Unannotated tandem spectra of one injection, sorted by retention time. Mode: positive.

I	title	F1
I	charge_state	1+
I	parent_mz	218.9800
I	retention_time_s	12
# m/z (Th);Abundance
84.9599;0.14
102.9703;0.02
120.9810;0.01
134.9990;0.03
153.0095;0.02
162.9940;0.03
172.9783;0.02
182.9619;0.01
190.9889;0.24
191.9900;0.02
200.9731;0.12
218.9840;1.00

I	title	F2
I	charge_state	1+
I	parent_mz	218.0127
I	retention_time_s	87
# m/z (Th);Abundance
144.0811;1.00
145.0845;0.10
194.9431;0.10
218.0128;0.18

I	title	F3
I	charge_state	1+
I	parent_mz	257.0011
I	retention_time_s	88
# m/z (Th);Abundance
70.0655;0.05
95.9452;0.05
140.0684;1.00
233.9855;1.00
247.9646;0.35
251.9953;0.62
257.0017;0.20

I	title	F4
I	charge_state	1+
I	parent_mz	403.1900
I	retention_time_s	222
# m/z (Th);Abundance
70.0655;0.04
86.0966;0.17
273.1677;0.06
331.1730;0.87
332.1770;0.06
345.1886;0.04
352.1755;0.04
403.1956;1.00

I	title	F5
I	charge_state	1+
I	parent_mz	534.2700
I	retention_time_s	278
# m/z (Th);Abundance
86.0967;0.13
144.1016;0.04
206.0816;0.04
409.1220;0.05
429.2298;0.18
447.2437;0.39
465.2529;1.00
466.2575;0.15
493.2477;0.07
511.2586;0.17

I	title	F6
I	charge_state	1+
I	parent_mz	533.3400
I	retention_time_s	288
# m/z (Th);Abundance
53.0696;0.03
86.0966;0.08
115.8963;0.04
241.7465;0.04
285.0691;0.05
347.3807;0.04
408.1100;0.07
447.2430;0.08
451.8647;0.05
465.2538;0.17
533.3439;1.00

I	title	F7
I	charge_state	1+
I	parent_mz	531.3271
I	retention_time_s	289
# m/z (Th);Abundance
51.0605;0.02
72.0810;0.02
85.0286;0.04
86.0965;0.03
145.0613;0.02
158.0435;0.02
167.0360;0.02
266.2251;0.02
338.0667;0.02
407.1079;0.08
463.2384;0.04
481.2514;0.02
505.4900;0.02
531.3246;1.00

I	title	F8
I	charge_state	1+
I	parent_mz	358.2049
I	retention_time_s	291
# m/z (Th);Abundance
121.1011;0.06
317.1794;0.39
335.1898;1.00
336.1940;0.07
353.2010;0.17

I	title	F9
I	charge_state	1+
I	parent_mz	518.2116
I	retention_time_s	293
# m/z (Th);Abundance
136.0759;0.04
164.0712;0.12
184.0737;0.07
375.1181;0.05
393.1274;1.00
394.1307;0.11

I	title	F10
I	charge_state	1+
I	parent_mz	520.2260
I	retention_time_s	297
# m/z (Th);Abundance
86.0967;0.05
108.0814;0.04
120.0811;0.04
148.0040;0.28
150.0916;0.13
166.0867;0.16
168.1023;0.57
228.0483;1.00
275.1758;0.10
293.1888;0.08
394.1309;0.15
395.1392;0.13
395.2560;0.11
520.2265;0.05

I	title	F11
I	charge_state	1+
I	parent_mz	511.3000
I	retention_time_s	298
# m/z (Th);Abundance
64.9937;0.05
86.0967;0.11
126.0224;0.06
161.1327;0.07
168.1033;0.07
225.1626;0.07
386.8057;0.09
413.2347;0.13
468.9581;0.08
511.2989;1.00

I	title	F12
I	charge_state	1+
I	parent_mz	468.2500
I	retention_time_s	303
# m/z (Th);Abundance
136.0760;0.14
164.0710;0.55
165.0749;0.04
180.1022;0.18
285.1598;0.11
343.1658;0.94
344.1734;1.00
345.1775;0.06
468.2485;0.22

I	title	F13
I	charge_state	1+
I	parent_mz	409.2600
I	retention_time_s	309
# m/z (Th);Abundance
83.0859;0.03
95.0855;0.04
109.1015;0.05
135.1172;0.03
409.2570;1.00

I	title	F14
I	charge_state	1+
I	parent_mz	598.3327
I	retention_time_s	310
# m/z (Th);Abundance
162.0552;0.82
180.1022;1.00
181.1056;0.25
190.0501;0.29
208.0608;0.56
305.1849;0.05

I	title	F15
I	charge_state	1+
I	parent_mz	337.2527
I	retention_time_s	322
# m/z (Th);Abundance
81.0700;0.20
95.0856;0.27
105.0699;0.16
107.0858;0.26
109.1016;0.18
119.0857;0.17
121.1014;0.14
131.0857;0.17
133.1007;0.15
143.0857;0.23
145.1012;0.38
147.1173;0.18
149.1326;0.15
157.1019;0.22
159.1175;0.18
161.1328;0.15
169.1015;0.13
171.1170;0.17
183.1173;0.22
199.1484;0.25
201.1642;0.14
209.1328;0.58
211.1488;0.23
213.1641;0.20
223.1481;0.19
225.1639;0.33
227.1436;0.47
227.1797;0.15
229.1592;0.15
237.1635;0.21
255.1747;0.47
263.1796;0.17
281.1909;0.17
293.2263;0.16
309.2574;0.59
319.2422;1.00

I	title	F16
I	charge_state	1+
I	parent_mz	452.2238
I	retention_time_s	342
# m/z (Th);Abundance
307.1134;0.08
311.2574;0.06
333.1328;0.05
335.1461;0.17
411.1995;0.48
412.2034;0.07
429.2096;1.00
430.2101;0.12

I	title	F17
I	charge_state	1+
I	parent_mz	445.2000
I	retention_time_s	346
# m/z (Th);Abundance
106.9547;0.02
152.8667;0.02
282.9742;0.02
379.2336;0.02
389.1772;0.04
423.1755;0.02
425.1771;0.37
426.1846;0.08
427.1920;0.07
443.1871;0.08
445.2042;1.00

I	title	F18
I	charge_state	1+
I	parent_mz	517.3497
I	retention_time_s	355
# m/z (Th);Abundance
86.0966;0.14
104.1071;0.74
184.0728;0.39
457.2348;0.12
517.3513;1.00

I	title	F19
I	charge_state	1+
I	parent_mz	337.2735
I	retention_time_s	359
# m/z (Th);Abundance
55.0548;0.27
56.9100;0.05
57.0339;0.25
67.0547;0.55
69.0703;0.45
79.0545;0.20
81.0702;1.00
83.0858;0.25
93.0701;0.41
95.0858;0.68
97.1017;0.18
105.0702;0.06
107.0859;0.29
109.1013;0.36
111.0808;0.06
111.1173;0.06
119.0856;0.17
121.1011;0.22
123.0444;0.44
123.1167;0.21
125.9837;0.05
133.1012;0.09
135.1165;0.06
147.1172;0.07
152.8686;0.05
157.1017;0.06
174.9902;0.05
183.0305;0.05
189.0075;0.06
209.1325;0.06
213.1640;0.08
223.1483;0.08
227.1430;0.06
248.0011;0.05
319.2412;0.20

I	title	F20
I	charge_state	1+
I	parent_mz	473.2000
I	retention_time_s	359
# m/z (Th);Abundance
52.9518;0.05
154.9419;0.13
172.9521;0.39
210.9681;0.20
228.9787;0.33
319.1942;0.10
324.1326;0.06
337.2046;0.25
399.1626;0.06
455.1888;0.13
473.1974;1.00

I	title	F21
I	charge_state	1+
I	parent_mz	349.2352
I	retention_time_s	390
# m/z (Th);Abundance
74.8763;0.03
165.2133;0.03
254.2929;0.03
349.2352;1.00

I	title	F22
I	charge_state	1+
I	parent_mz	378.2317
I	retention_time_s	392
# m/z (Th);Abundance
123.0443;0.23
149.0599;0.15
163.0754;0.26
243.0908;0.20
261.1013;0.11
319.1945;0.39
337.2062;1.00
338.2089;0.12
355.2167;0.41
359.2590;0.13

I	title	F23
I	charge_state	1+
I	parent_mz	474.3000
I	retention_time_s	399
# m/z (Th);Abundance
55.9178;0.06
139.0245;0.40
152.0320;1.00
155.0103;0.13
184.0035;0.11
201.0069;0.28
413.1818;0.08
438.2902;0.33
438.7893;0.10
474.2993;0.86

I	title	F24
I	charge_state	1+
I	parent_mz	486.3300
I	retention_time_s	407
# m/z (Th);Abundance
123.0442;0.14
337.2711;0.75
338.2755;0.03
486.3314;1.00

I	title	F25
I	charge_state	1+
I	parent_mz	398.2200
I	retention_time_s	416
# m/z (Th);Abundance
131.0002;0.14
157.0154;0.12
170.9952;0.19
171.0321;0.06
173.0106;0.19
174.9902;0.44
175.0065;0.13
177.0057;0.13
181.0522;0.06
185.0112;0.45
187.0265;0.06
189.0059;1.00
191.0011;0.14
195.0679;0.13
199.0265;0.24
203.0214;0.53
205.0164;0.07
213.0424;0.13
215.0579;0.57
217.0369;0.06
217.0539;0.38
227.0588;0.06
243.0515;0.06
271.0843;0.61
272.0874;0.13
273.0800;0.18
289.0949;0.15
299.1170;0.39
336.1715;0.12
337.1704;0.15
338.1880;0.38
339.1845;0.26
356.1961;0.17
373.1893;0.20
374.1936;0.06
375.1858;0.23

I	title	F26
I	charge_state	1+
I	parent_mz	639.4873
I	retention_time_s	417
# m/z (Th);Abundance
59.0497;0.05
131.0703;0.08
321.2099;0.46
339.2212;1.00
340.2249;0.05
357.2317;0.69
380.2500;0.04
639.4860;0.13

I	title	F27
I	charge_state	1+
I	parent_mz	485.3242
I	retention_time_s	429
# m/z (Th);Abundance
93.9267;0.05
142.1897;0.06
187.0367;0.92
321.2755;1.00
485.3195;0.54

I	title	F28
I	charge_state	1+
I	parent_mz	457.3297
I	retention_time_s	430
# m/z (Th);Abundance
106.1159;0.02
109.1014;0.03
115.0366;0.04
165.0551;0.02
165.0915;0.08
167.0705;0.02
321.2767;0.38
322.2797;0.13
457.3289;1.00

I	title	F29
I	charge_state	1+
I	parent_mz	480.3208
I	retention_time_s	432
# m/z (Th);Abundance
59.9515;0.05
82.8772;0.05
86.0962;0.06
126.0221;0.44
199.1488;0.07
208.0636;0.08
209.1327;0.07
227.1431;0.06
317.2458;0.75
319.2436;0.10
337.2526;0.34
368.9218;0.06
462.2672;0.26
480.3220;1.00

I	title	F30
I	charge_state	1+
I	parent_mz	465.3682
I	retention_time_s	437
# m/z (Th);Abundance
59.0496;0.07
84.9902;0.06
95.0856;0.06
188.0710;0.15
294.3179;0.08
315.2293;0.10
465.3675;1.00

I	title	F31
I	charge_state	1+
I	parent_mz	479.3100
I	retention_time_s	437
# m/z (Th);Abundance
86.0966;0.18
93.0512;0.04
126.0220;0.23
139.9775;0.04
187.0367;0.26
305.3333;0.05
315.2294;0.10
337.2526;0.11
395.2539;0.17
479.3155;1.00

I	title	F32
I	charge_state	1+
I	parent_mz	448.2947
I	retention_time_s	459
# m/z (Th);Abundance
55.0546;0.04
69.9333;0.04
95.0858;0.06
140.0417;0.05
150.0673;0.08
151.0757;0.43
155.0105;0.19
181.7907;0.04
183.0422;0.27
194.1514;0.05
299.2337;0.80
358.9553;0.05
364.2362;0.07
374.2938;0.05
430.3462;0.20
437.4681;0.05
448.2946;1.00

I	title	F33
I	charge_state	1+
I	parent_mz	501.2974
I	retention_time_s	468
# m/z (Th);Abundance
64.8860;0.03
410.7870;0.03
459.1285;0.03
501.2977;1.00

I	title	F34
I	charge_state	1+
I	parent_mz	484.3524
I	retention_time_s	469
# m/z (Th);Abundance
321.2765;0.52
322.2795;0.04
484.3526;1.00

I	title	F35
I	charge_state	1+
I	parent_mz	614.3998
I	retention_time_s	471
# m/z (Th);Abundance
55.9348;0.10
72.9375;0.07
90.9478;0.07
129.9712;0.06
151.9768;0.07
165.9711;0.07
183.9819;0.06
251.0722;0.05
255.0679;0.08
256.0749;0.06
275.0720;0.15
277.0885;0.11
278.0961;0.13
289.0893;0.07
291.1039;0.06
295.0993;0.09
330.1279;0.06
332.1407;0.16
334.1590;1.00
335.1635;0.15
375.1877;0.06

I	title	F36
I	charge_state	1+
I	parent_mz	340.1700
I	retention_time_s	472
# m/z (Th);Abundance
132.9957;0.16
142.9801;0.11
144.9957;0.18
155.0164;0.09
156.9959;0.13
159.0115;0.16
167.0168;0.06
169.0318;0.16
171.0115;0.19
172.9905;0.19
173.0266;0.11
176.9855;0.44
177.9879;0.07
181.0321;0.06
183.0476;0.09
185.0268;0.16
187.0063;0.30
191.0011;1.00
192.0033;0.16
192.9982;0.09
197.0629;0.07
201.0218;0.17
203.0012;0.15
205.0168;0.34
211.0059;0.06
213.0222;0.11
217.0167;0.09
219.0320;0.06
227.0378;0.31
228.0432;0.11
231.0328;0.11
241.0534;0.22
242.0555;0.06
255.0696;0.06
337.1475;0.10
340.1664;0.14

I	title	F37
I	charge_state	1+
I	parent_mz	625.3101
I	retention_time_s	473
# m/z (Th);Abundance
67.0543;0.05
172.8208;0.06
253.2392;0.06
269.0163;1.00
331.1706;0.12
345.1516;0.08
347.1694;0.34
377.1419;0.10
379.1579;0.27
463.2185;0.55
476.1296;0.06

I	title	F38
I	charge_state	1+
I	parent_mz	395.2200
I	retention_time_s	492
# m/z (Th);Abundance
116.9720;0.40
116.9845;0.25
131.0005;0.24
140.0002;0.08
143.0004;0.14
145.0159;0.22
153.0214;0.06
155.0365;0.07
157.0159;0.15
158.9952;0.33
159.0317;0.06
167.0369;0.13
169.0525;0.08
170.9952;0.18
171.0314;0.07
173.0108;0.68
174.9901;0.75
177.0059;0.51
181.0523;0.19
185.0106;0.19
187.0265;0.23
189.0058;0.85
191.0216;0.19
195.0679;0.14
199.0266;0.18
203.0212;0.26
209.0838;0.21
213.0421;0.11
215.0578;0.05
217.0376;0.10
313.1666;0.38
331.1778;1.00
332.1807;0.09
349.1889;0.54
354.1942;0.08
367.1998;0.14

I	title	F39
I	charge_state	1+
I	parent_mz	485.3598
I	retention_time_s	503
# m/z (Th);Abundance
59.0496;0.02
152.0105;0.02
184.0970;0.02
270.7169;0.02
415.2790;0.03
485.3583;1.00

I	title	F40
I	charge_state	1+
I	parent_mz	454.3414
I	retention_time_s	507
# m/z (Th);Abundance
172.0495;0.13
173.0210;0.01
173.0528;0.01
213.0888;0.02
305.2812;0.09
454.3419;1.00

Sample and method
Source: Mus musculus
Acquired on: Q Exactive
Preparation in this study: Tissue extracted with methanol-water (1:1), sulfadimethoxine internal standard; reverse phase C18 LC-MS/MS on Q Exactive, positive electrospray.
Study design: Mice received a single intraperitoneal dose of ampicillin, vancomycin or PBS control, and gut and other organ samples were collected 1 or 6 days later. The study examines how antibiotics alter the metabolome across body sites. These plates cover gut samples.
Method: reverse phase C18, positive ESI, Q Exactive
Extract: methanol-water (1:1)
Project: ABX 3D Mouse Plates 1-16
